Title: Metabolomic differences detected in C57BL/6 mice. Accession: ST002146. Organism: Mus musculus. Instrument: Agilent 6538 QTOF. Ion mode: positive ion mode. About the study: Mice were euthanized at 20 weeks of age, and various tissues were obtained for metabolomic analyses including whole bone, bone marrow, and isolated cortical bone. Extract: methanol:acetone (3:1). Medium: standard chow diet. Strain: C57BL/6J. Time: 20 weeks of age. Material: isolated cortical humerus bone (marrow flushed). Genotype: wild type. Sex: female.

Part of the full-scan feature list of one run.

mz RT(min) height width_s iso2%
657.809 3.57 2.9e3 20 -
887.771 3.57 2.8e3 23 -
394.869 3.57 2.6e3 20 -
702.859 3.57 2.5e3 26 -
658.389 3.57 2.4e3 8 -
530.847 3.57 2.4e3 16 -
997.741 3.57 2.3e3 20 -
636.891 3.57 2.3e3 14 -
912.771 3.57 2.3e3 26 -
124.920 3.57 2.0e3 27 -
971.736 3.57 1.9e3 27 -
929.763 3.57 1.9e3 23 -
421.896 3.57 1.8e3 20 -
1023.746 3.57 1.8e3 25 -
1105.694 3.57 1.8e3 15 -
1040.739 3.57 1.5e3 30 -
1116.725 3.57 1.4e3 11 -
310.303 3.57 1.4e3 18 -
1191.680 3.57 1.3e3 8 -
1058.766 3.57 1.3e3 15 -
973.755 3.57 1.2e3 22 -
569.848 3.59 8.3e3 15 -
200.950 3.59 7.8e3 29 -
453.164 3.59 7.3e3 31 -
420.882 3.59 5.2e3 26 -
692.827 3.59 5.0e3 15 -
593.382 3.59 5.0e3 10 -
633.333 3.59 3.9e3 15 -
540.887 3.59 3.8e3 12 -
640.821 3.59 3.7e3 10 -
1121.668 3.59 3.6e3 15 -
786.826 3.59 3.4e3 8 -
160.127 3.59 3.3e3 7 -
576.384 3.59 3.0e3 12 -
676.854 3.59 2.9e3 25 -
886.762 3.59 2.4e3 22 -
149.110 3.59 2.1e3 74 -
922.791 3.59 2.0e3 23 -
818.770 3.59 1.9e3 19 -
1125.654 3.59 1.8e3 7 -
248.060 3.59 1.7e3 12 -
1048.736 3.59 1.6e3 14 -
919.721 3.59 1.5e3 10 -
1074.738 3.59 1.4e3 15 -
1175.693 3.59 1.4e3 16 -
990.769 3.59 1.4e3 10 -
274.870 3.59 1.3e3 18 -
1210.719 3.59 1.3e3 10 -
1038.716 3.59 1.2e3 12 -
1244.698 3.59 1.2e3 15 -
598.833 3.62 7.9e3 11 -
430.908 3.62 7.3e3 25 -
174.934 3.62 5.8e3 30 -
378.897 3.62 5.6e3 27 -
352.897 3.62 5.5e3 18 -
608.866 3.62 4.3e3 11 -
718.835 3.62 3.9e3 12 -
498.891 3.62 3.7e3 30 -
462.855 3.62 3.5e3 12 -
802.797 3.62 3.1e3 22 -
634.865 3.62 3.0e3 18 -
854.809 3.62 3.0e3 19 -
619.346 3.62 2.7e3 12 -
777.808 3.62 2.6e3 25 -
938.765 3.62 2.6e3 18 -
190.908 3.62 2.5e3 19 -
903.751 3.62 2.5e3 16 -
844.776 3.62 2.4e3 22 -
828.802 3.62 2.3e3 18 -
845.790 3.62 2.2e3 27 -
715.361 3.62 2.2e3 25 -
792.768 3.62 2.0e3 16 -
1091.733 3.62 1.8e3 26 -
479.843 3.62 1.8e3 11 -
1013.715 3.62 1.6e3 22 -
1184.709 3.62 1.5e3 5 -
964.780 3.62 1.5e3 8 -
686.580 3.62 1.3e3 10 -
902.742 3.62 1.3e3 15 -
1066.748 3.62 1.2e3 12 -
258.896 3.64 7.0e3 22 -
653.267 3.64 5.9e3 10 -
556.856 3.64 5.2e3 29 -
488.867 3.64 4.4e3 18 -
217.097 3.64 3.8e3 12 -
504.843 3.64 3.2e3 18 -
929.750 3.64 2.7e3 23 -
600.323 3.64 2.7e3 12 -
381.073 3.64 2.6e3 8 -
835.761 3.64 2.3e3 26 -
731.337 3.64 2.2e3 14 -
913.780 3.64 2.0e3 26 -
996.728 3.64 2.0e3 7 -
1149.695 3.64 2.0e3 12 -
838.824 3.64 2.0e3 11 -
972.746 3.64 2.0e3 26 -
750.783 3.64 2.0e3 14 -
751.803 3.64 1.8e3 11 -
809.750 3.64 1.8e3 11 -
1039.719 3.64 1.6e3 18 -
242.277 3.64 1.5e3 16 -
1227.713 3.64 1.5e3 8 -
1081.708 3.64 1.5e3 8 -
1030.708 3.64 1.2e3 19 -
625.350 3.66 6.5e3 15 -
650.408 3.66 4.4e3 15 -
773.498 3.66 4.0e3 11 -
708.800 3.66 3.8e3 16 -
775.521 3.66 3.6e3 7 -
436.856 3.66 3.5e3 26 -
642.415 3.66 3.3e3 18 -
776.790 3.66 3.2e3 26 -
769.470 3.66 2.9e3 15 -
749.497 3.66 2.5e3 11 -
546.823 3.66 2.0e3 15 -
369.178 3.66 1.9e3 10 -
944.714 3.66 1.5e3 8 -
1056.707 3.66 1.4e3 29 -
987.714 3.66 1.4e3 11 -
970.720 3.66 1.4e3 18 -
107.070 3.68 7.4e3 87 -
618.343 3.68 5.6e3 12 -
747.480 3.68 5.3e3 10 -
176.141 3.68 5.0e3 121 -
617.867 3.68 4.4e3 8 -
410.847 3.68 3.7e3 12 -
214.136 3.68 3.6e3 14 -
614.810 3.68 3.6e3 7 -
771.488 3.68 3.2e3 8 -
797.495 3.68 2.5e3 11 -
478.838 3.68 2.4e3 12 -
745.465 3.68 2.3e3 14 -
609.304 3.68 2.2e3 11 -
751.517 3.68 2.2e3 12 -
268.257 3.68 2.0e3 22 -
218.915 3.71 7.8e3 10 -
617.357 3.71 6.6e3 7 -
610.352 3.71 5.4e3 14 -
620.350 3.71 4.4e3 14 -
627.265 3.71 3.3e3 4 -
636.391 3.71 3.3e3 12 -
554.765 3.71 2.5e3 16 -
672.915 3.71 2.4e3 14 -
680.714 3.71 2.1e3 18 -
468.807 3.71 2.0e3 20 -
368.417 3.71 2.0e3 23 -
724.488 3.71 1.2e3 10 -
206.890 3.73 8.2e3 10 -
256.818 3.73 4.2e3 8 -
400.821 3.73 3.0e3 15 -
544.735 3.73 2.4e3 15 -
406.768 3.73 2.2e3 12 -
392.792 3.73 1.9e3 10 -
428.817 3.73 1.9e3 7 -
358.841 3.73 1.8e3 19 -
1149.722 3.73 1.6e3 11 -
866.612 3.73 1.4e3 11 -
222.864 3.75 5.7e3 16 -
224.862 3.75 4.1e3 15 -
416.797 3.75 3.3e3 18 -
725.499 3.75 2.4e3 19 -
460.777 3.75 2.2e3 15 -
280.824 3.75 2.1e3 8 -
450.747 3.75 1.9e3 10 -
476.747 3.75 1.8e3 16 -
534.709 3.75 1.7e3 11 -
360.833 3.75 1.6e3 22 -
662.652 3.75 1.3e3 5 -
168.151 3.75 1.2e3 12 -
208.886 3.77 3.8e3 11 -
418.794 3.77 3.0e3 18 -
723.486 3.77 2.7e3 11 -
612.725 3.77 2.4e3 16 -
408.763 3.77 2.4e3 14 -
458.779 3.77 1.9e3 7 -
628.703 3.77 1.8e3 8 -
712.667 3.77 1.7e3 7 -
282.821 3.77 1.6e3 15 -
738.663 3.77 1.6e3 16 -
812.602 3.77 1.5e3 10 -
676.628 3.77 1.5e3 8 -
718.611 3.77 1.3e3 8 -
596.835 3.80 8.8e3 22 -
628.336 3.80 4.0e3 12 -
266.840 3.80 2.4e3 12 -
402.822 3.80 2.0e3 12 -
610.730 3.80 1.9e3 12 -
626.699 3.80 1.9e3 12 -
670.680 3.80 1.8e3 16 -
605.883 3.80 1.8e3 14 -
796.631 3.80 1.8e3 11 -
541.251 3.80 1.7e3 7 -
490.730 3.80 1.7e3 7 -
922.572 3.80 1.6e3 12 -
854.584 3.80 1.6e3 10 -
802.571 3.80 1.6e3 8 -
502.751 3.80 1.4e3 16 -
448.748 3.80 1.3e3 12 -
760.592 3.80 1.3e3 5 -
912.538 3.80 1.2e3 5 -
